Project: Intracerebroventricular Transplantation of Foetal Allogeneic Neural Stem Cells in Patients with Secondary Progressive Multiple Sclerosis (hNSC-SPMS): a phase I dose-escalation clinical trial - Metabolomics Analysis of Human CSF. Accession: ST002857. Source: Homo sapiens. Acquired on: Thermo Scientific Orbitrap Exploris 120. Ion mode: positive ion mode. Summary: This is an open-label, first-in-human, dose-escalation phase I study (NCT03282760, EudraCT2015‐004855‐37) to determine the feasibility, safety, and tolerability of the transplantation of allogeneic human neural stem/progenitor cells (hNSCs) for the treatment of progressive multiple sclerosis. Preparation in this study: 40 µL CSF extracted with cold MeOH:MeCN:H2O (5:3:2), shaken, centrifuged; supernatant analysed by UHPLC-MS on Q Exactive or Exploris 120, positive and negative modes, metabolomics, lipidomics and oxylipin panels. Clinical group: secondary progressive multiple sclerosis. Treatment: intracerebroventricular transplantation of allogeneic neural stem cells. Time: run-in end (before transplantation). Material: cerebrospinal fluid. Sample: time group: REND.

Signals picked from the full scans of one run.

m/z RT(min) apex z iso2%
152.0473 1.89 8.3e4 - -
124.0395 1.89 7.7e4 - -
217.1798 1.89 7.0e4 - -
223.1805 1.89 6.5e4 - -
862.7271 1.89 6.5e4 - -
146.0811 1.89 6.4e4 - -
737.6202 1.89 6.3e4 - -
158.9861 1.89 6.2e4 - -
151.9497 1.89 5.7e4 - -
102.5358 1.89 5.3e4 - -
199.0965 1.89 5.2e4 - -
95.0857 1.89 5.2e4 - -
130.9665 1.89 5.1e4 - -
279.2319 1.89 4.5e4 - -
90.0551 1.89 4.4e4 - -
130.0864 1.89 4.3e4 - -
100.0759 1.89 4.3e5 - -
215.1254 1.89 4.1e5 - -
145.0495 1.89 3.5e5 - -
84.0445 1.89 2.9e5 - -
317.1935 1.89 2.5e5 - -
343.2115 1.89 2.4e5 1 -
95.0605 1.89 1.3e5 - -
210.1465 1.89 1.2e5 - -
555.1762 1.89 1.1e5 - -
561.1280 1.89 9.8e4 - -
103.5078 1.89 8.9e4 - -
668.1774 1.89 8.2e4 - -
767.0920 1.89 7.8e4 - -
147.0309 1.89 7.0e4 - -
217.1045 1.89 6.7e4 - -
362.2255 1.89 6.4e4 - -
427.2208 1.89 5.5e4 - -
76.0393 1.89 5.2e4 - -
341.3051 1.89 4.5e4 - -
118.0864 1.90 7.0e5 - -
271.2268 1.90 3.1e5 - -
131.9743 1.90 2.2e5 - -
83.0605 1.90 2.1e5 - -
90.0084 1.90 2.0e5 - -
269.2112 1.90 1.6e5 - -
373.0981 1.90 1.4e5 - -
593.1580 1.90 1.4e5 1 -
115.9643 1.90 1.4e5 - -
225.1097 1.90 1.3e5 - -
170.1176 1.90 1.2e5 - -
132.1020 1.90 1.2e5 - -
223.1693 1.90 1.1e5 - -
139.9880 1.90 1.1e5 - -
265.1046 1.90 9.4e4 - -
209.1146 1.90 9.2e4 - -
145.1223 1.90 8.3e4 - -
143.0339 1.90 7.8e4 - -
126.0551 1.90 6.7e4 - -
88.0758 1.90 6.2e4 - -
277.1046 1.90 6.1e4 - -
766.9811 1.90 5.9e4 - -
180.1019 1.90 5.7e4 - -
859.4759 1.90 5.6e4 - -
494.8119 1.90 4.8e4 - -
237.2213 1.90 4.7e4 - -
285.2424 1.90 4.5e4 - -
153.1274 1.90 3.5e5 - -
559.1316 1.90 2.9e5 - -
213.1598 1.90 1.9e5 - -
193.0836 1.90 1.9e5 - -
299.2581 1.90 1.5e5 - -
211.1315 1.90 1.5e5 - -
201.1849 1.90 1.4e5 - -
195.9934 1.90 1.4e5 - -
303.0585 1.90 1.1e5 - -
153.0910 1.90 1.1e5 - -
237.1095 1.90 8.5e4 - -
281.1722 1.90 8.5e4 - -
167.9985 1.90 8.1e4 - -
112.5197 1.90 8.1e4 - -
188.1281 1.90 6.6e4 - -
126.9721 1.90 5.2e4 - -
115.0391 1.90 5.0e4 - -
158.0812 1.90 4.7e4 - -
206.1152 1.91 7.9e5 - -
271.1516 1.91 6.1e5 - -
175.0341 1.91 5.4e5 - -
186.1488 1.91 4.0e5 - -
184.1332 1.91 3.5e5 - -
137.1326 1.91 2.5e5 - -
127.0391 1.91 2.1e5 - -
243.1571 1.91 1.5e5 - -
135.1169 1.91 1.4e5 - -
445.2773 1.91 1.1e5 - -
256.2635 1.91 1.1e5 - -
327.1414 1.91 1.0e5 - -
267.1201 1.91 9.5e4 - -
311.1465 1.91 8.0e4 - -
267.0427 1.91 7.8e4 - -
285.1308 1.91 6.8e4 - -
253.1044 1.91 6.5e4 - -
195.1227 1.91 6.0e4 - -
282.2791 1.91 5.9e4 - -
448.2907 1.91 5.8e4 - -
241.1799 1.91 5.5e4 - -
209.1172 1.91 4.3e4 - -
157.0859 1.91 4.0e4 - -
246.2428 1.91 6.9e5 - -
248.1258 1.91 5.6e5 - -
441.2461 1.91 3.2e5 - -
226.1438 1.91 2.3e5 - -
268.1520 1.91 1.5e5 - -
227.1280 1.91 9.3e4 - -
311.0091 1.91 8.1e4 - -
141.0911 1.91 7.9e4 - -
285.2041 1.91 7.1e4 - -
116.1071 1.91 6.0e4 - -
115.0157 1.91 5.4e4 - -
313.1622 1.91 5.0e4 - -
198.1489 1.92 5.0e5 - -
238.1413 1.92 3.7e5 - -
216.1594 1.92 2.7e5 - -
171.0992 1.92 2.5e5 - -
361.2222 1.92 2.4e5 - -
372.1002 1.92 2.1e5 - -
163.0389 1.92 1.7e5 - -
269.1360 1.92 1.5e5 - -
314.2326 1.92 1.4e5 - -
239.1615 1.92 1.3e5 - -
265.1408 1.92 1.2e5 - -
213.1486 1.92 7.2e4 - -
223.0939 1.92 6.1e4 - -
309.1309 1.92 5.4e4 - -
140.0683 1.92 4.0e5 - -
585.2712 1.92 2.6e5 - -
171.0140 1.92 2.3e5 - -
194.0299 1.92 2.3e5 - -
327.2168 1.92 1.3e5 - -
102.5094 1.92 1.2e5 - -
128.1071 1.92 8.3e4 - -
271.1151 1.92 8.1e4 - -
537.1499 1.92 6.9e4 - -
293.1358 1.92 6.9e4 - -
205.0835 1.92 4.6e4 - -
339.1414 1.92 4.5e4 - -
243.1955 1.92 4.5e4 - -
217.0344 1.92 4.3e4 - -
267.1566 1.93 3.7e5 - -
250.1414 1.93 3.5e5 - -
153.0546 1.93 2.9e5 - -
367.2092 1.93 2.7e5 1 -
127.1119 1.93 1.6e5 - -
228.1594 1.93 1.4e5 - -
227.1642 1.93 1.0e5 - -
265.0354 1.93 1.0e5 - -
197.0000 1.93 9.7e4 - -
225.0430 1.93 9.3e4 - -
185.1172 1.93 8.5e4 - -
114.0551 1.93 6.9e4 - -
337.1623 1.93 6.0e4 - -
165.0910 1.93 5.7e4 - -
291.1203 1.93 5.2e4 - -
226.1802 1.93 5.1e4 - -
345.2272 1.93 3.4e5 - -
110.0602 1.93 5.9e4 - -
353.1573 1.93 5.6e4 - -
90.9768 1.93 5.5e5 - -
140.1071 1.93 5.4e5 - -
302.0200 1.93 4.5e5 - -
159.9692 1.93 3.0e5 - -
232.9855 1.93 2.7e5 - -
172.9563 1.93 2.1e5 - -
199.1693 1.93 2.0e5 - -
634.1509 1.93 1.9e5 - -
383.2177 1.93 1.4e5 - -
135.0030 1.93 1.4e5 - -
283.0304 1.93 1.4e5 - -
180.9898 1.93 1.2e5 - -
295.1901 1.93 9.1e4 - -
341.0334 1.93 7.9e4 - -
181.9882 1.93 7.0e4 - -
636.1481 1.93 6.6e4 - -
178.9907 1.93 5.2e4 - -
213.0758 1.93 4.7e4 - -
177.0398 1.94 6.3e5 - -
168.0550 1.94 5.6e5 - -
150.0445 1.94 4.7e5 - -
166.1121 1.94 4.0e5 - -
202.1801 1.94 3.3e5 - -
169.0347 1.94 3.2e5 - -
191.0710 1.94 2.7e5 - -
109.5218 1.94 2.4e5 - -
192.0506 1.94 2.4e5 - -
224.1620 1.94 2.2e5 - -
151.0241 1.94 1.8e5 - -
207.0867 1.94 1.7e5 - -
169.1223 1.94 1.4e5 - -
345.1884 1.94 1.4e5 - -
187.1328 1.94 1.3e5 - -
405.2385 1.94 1.2e5 - -
186.9809 1.94 1.1e5 - -
174.0401 1.94 8.8e4 - -
200.9724 1.94 6.3e4 - -
136.0619 1.94 6.0e4 - -
